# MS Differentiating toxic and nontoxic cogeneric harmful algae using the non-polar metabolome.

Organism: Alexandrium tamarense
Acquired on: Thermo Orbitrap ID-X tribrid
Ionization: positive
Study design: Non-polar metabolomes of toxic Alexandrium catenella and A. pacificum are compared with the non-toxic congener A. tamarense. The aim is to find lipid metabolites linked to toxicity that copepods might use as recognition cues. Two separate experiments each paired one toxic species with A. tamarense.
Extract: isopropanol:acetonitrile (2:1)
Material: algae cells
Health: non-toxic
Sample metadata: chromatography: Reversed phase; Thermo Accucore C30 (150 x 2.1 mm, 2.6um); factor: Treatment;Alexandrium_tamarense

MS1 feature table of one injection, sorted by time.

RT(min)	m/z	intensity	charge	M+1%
1.84	326.378	4.9e5	1	22
1.84	942.636	4.1e5	1	59
1.85	448.290	2.1e6	1	23
1.85	658.474	9.0e5	1	36
1.85	679.276	7.8e5	1	48
1.85	425.215	6.0e5	1	25
1.86	614.447	1.7e6	1	33
1.86	854.584	1.0e6	1	44
1.86	284.331	9.3e5	1	25
1.86	395.277	7.6e5	1	21
1.86	403.233	7.6e5	1	23
1.86	898.610	6.4e5	1	51
1.86	343.332	6.4e5	1	27
1.86	490.338	6.2e5	1	17
1.86	351.253	5.0e5	1	25
1.86	373.235	4.4e5	1	35
1.86	298.274	4.3e5	1	20
1.86	280.264	3.7e5	1	19
1.86	426.358	3.5e5	1	25
1.86	320.256	3.3e5	-	-
1.87	570.421	2.5e6	1	35
1.87	810.557	1.3e6	1	39
1.87	731.467	6.3e5	1	45
1.87	754.543	5.2e5	1	47
1.87	772.553	4.6e5	1	51
1.87	749.477	2.9e5	1	46
1.88	526.395	2.3e6	1	26
1.88	766.531	1.5e6	1	44
1.88	578.405	5.5e5	1	36
1.89	307.227	7.9e5	1	23
1.89	352.285	4.6e5	-	-
1.90	722.505	1.8e6	1	38
1.90	482.369	1.4e6	1	24
1.90	712.442	1.3e6	1	38
1.90	701.246	1.2e6	1	44
1.90	512.356	9.1e5	1	36
1.90	418.353	6.4e5	1	21
1.90	1281.368	6.1e5	1	79
1.90	663.170	5.0e5	1	40
1.90	682.215	3.7e5	1	48
1.90	601.425	3.3e5	-	-
1.90	848.605	3.0e5	-	-
1.91	678.479	2.1e6	1	36
1.91	634.452	2.0e6	1	34
1.91	582.364	7.6e5	1	34
1.91	428.337	5.4e5	1	25
1.91	355.284	3.5e5	1	27
1.91	422.348	3.5e5	-	-
1.91	466.374	2.9e5	1	32
1.92	474.358	2.6e6	1	31
1.92	590.426	1.8e6	1	32
1.92	542.426	3.0e5	-	-
1.93	391.263	1.1e6	-	-
1.93	1265.374	6.0e5	1	84
1.94	685.251	2.0e6	1	46
1.94	546.400	1.6e6	1	34
1.94	730.441	1.5e6	1	38
1.94	1249.379	9.6e5	1	88
1.94	438.342	8.3e5	-	-
1.94	666.220	6.4e5	1	41
1.94	670.251	4.8e5	1	49
1.94	390.255	4.5e5	-	-
1.94	643.204	3.2e5	1	33
1.94	446.326	3.0e5	-	-
1.94	625.193	1.3e6	1	40
1.94	647.175	1.2e6	1	45
1.94	581.399	8.9e5	1	50
1.94	642.220	7.3e5	1	45
1.94	760.542	6.3e5	1	33
1.94	392.267	6.2e5	1	14
1.94	402.358	5.1e5	1	23
1.94	360.362	5.0e5	1	31
1.94	454.374	3.0e5	-	-
1.95	502.374	1.3e6	1	31
1.95	458.348	8.8e5	1	26
1.95	492.353	3.9e5	1	29
1.95	556.384	3.5e5	1	29
1.95	486.379	3.4e5	1	32
1.96	716.516	1.3e6	1	35
1.96	394.316	6.7e5	1	21
1.97	337.237	2.6e6	1	19
1.97	369.264	1.9e6	1	26
1.97	365.269	1.5e6	1	23
1.97	386.290	1.4e6	1	25
1.97	391.246	1.0e6	1	22
1.97	305.211	7.8e5	1	17
1.97	442.353	6.4e5	1	29
1.97	373.253	5.5e5	1	28
1.97	413.301	4.3e5	-	-
1.97	1022.756	2.9e5	1	38
1.98	672.489	2.4e6	1	39
1.98	325.358	1.5e6	1	22
1.98	746.563	3.8e5	1	32
1.98	402.300	3.4e5	-	-
1.98	370.295	2.9e5	-	-
1.99	357.242	3.9e5	1	27
2.00	840.478	2.3e6	1	44
2.00	732.484	8.6e5	1	57
2.00	590.390	7.4e5	1	28
2.00	1142.712	3.1e5	-	-
2.01	1001.722	1.2e6	1	51
2.01	580.343	3.9e5	-	-
2.02	979.740	2.4e6	1	72
2.02	652.442	5.9e5	1	43
2.02	739.441	4.0e5	-	-
2.02	864.626	3.9e5	-	-
2.02	615.487	3.4e5	-	-
2.02	712.463	2.8e5	1	57
2.03	630.379	2.1e6	1	44
2.03	570.358	1.6e6	1	35
2.03	173.448	7.0e5	-	-
2.03	820.600	6.8e5	1	33
2.03	517.310	6.5e5	-	-
2.03	658.510	6.1e5	1	61
2.03	977.583	5.9e5	2	169
2.03	181.122	5.4e5	-	-
2.03	518.313	4.0e5	-	-
2.03	630.355	3.8e5	-	-
2.03	549.416	3.3e5	-	-
2.03	355.190	3.1e5	-	-
2.03	507.326	2.9e5	-	-
2.04	574.395	2.4e6	1	33
2.04	463.131	2.0e6	1	33
2.04	776.573	1.1e6	1	35
2.04	1279.247	9.9e5	1	74
2.04	966.045	9.7e5	2	113
2.04	377.236	7.5e5	-	-
2.04	595.342	5.9e5	1	46
2.04	571.342	5.8e5	1	36
2.04	480.157	5.6e5	1	48
2.04	702.536	4.8e5	-	-
2.04	445.120	4.5e5	-	-
2.04	1281.725	4.0e5	2	106
2.04	297.082	4.0e5	-	-
2.04	1080.798	3.3e5	-	-
2.04	223.064	3.2e5	-	-
2.05	732.547	1.5e6	1	32
2.05	1306.776	8.3e5	1	100
2.05	728.425	7.8e5	-	-
2.05	602.427	7.0e5	1	25
2.05	752.474	6.5e5	1	57
2.05	371.101	5.2e5	-	-
2.05	980.558	5.0e5	-	-
2.05	662.405	4.3e5	2	84
2.05	662.447	4.2e5	-	-
2.05	852.478	3.2e5	-	-
2.05	800.604	2.9e5	-	-
2.06	688.521	1.5e6	1	42
2.06	526.431	1.1e6	-	-
2.06	570.458	1.1e6	1	37
2.06	656.437	8.1e5	1	31
2.06	614.484	7.4e5	-	-
2.06	978.586	7.3e5	-	-
2.06	645.256	5.6e5	1	47
2.06	510.343	5.6e5	-	-
2.06	1283.701	5.6e5	1	81
2.06	341.248	3.9e5	-	-
2.06	309.242	3.6e5	-	-
2.06	604.406	3.6e5	1	53
2.06	617.420	3.3e5	1	45
2.06	508.189	3.3e5	-	-
2.06	501.340	3.3e5	-	-
2.06	861.580	2.9e5	-	-
2.06	644.494	1.8e6	1	38
2.06	438.379	1.1e6	1	23
2.06	617.384	5.7e5	1	34
2.06	319.334	3.9e5	-	-
2.07	600.468	2.5e6	1	37
2.07	615.404	1.1e6	1	46
2.07	482.405	1.1e6	1	32
2.07	480.389	9.1e5	-	-
2.07	588.411	8.0e5	1	39
2.07	394.353	4.9e5	-	-
2.07	522.436	3.6e5	-	-
2.08	391.263	2.0e6	1	24
2.08	516.389	1.1e6	1	38
2.08	607.183	1.0e6	1	35
2.08	457.314	8.2e5	1	24
2.08	520.355	7.2e5	1	30
2.08	562.402	5.9e5	1	27
2.08	656.235	4.4e5	1	46
2.08	385.342	3.0e5	-	-
2.08	1138.840	2.9e5	1	56
2.09	556.442	2.5e6	1	38
2.09	671.272	7.3e5	1	49
2.09	758.505	5.9e5	1	46
2.09	373.253	3.5e5	-	-
2.10	512.416	2.8e6	1	32
2.10	1298.396	1.2e6	1	89
2.10	1281.367	7.5e5	1	91
2.10	472.363	6.3e5	1	30
2.10	436.363	6.2e5	1	30
2.10	702.479	5.4e5	1	37
2.10	960.553	4.4e5	1	46
2.10	1288.570	3.7e5	-	-
2.10	686.246	3.1e5	1	63
2.11	640.180	1.3e6	-	-
2.11	630.511	1.1e6	1	45
2.11	413.287	9.9e5	1	18
2.11	648.522	9.9e5	1	37
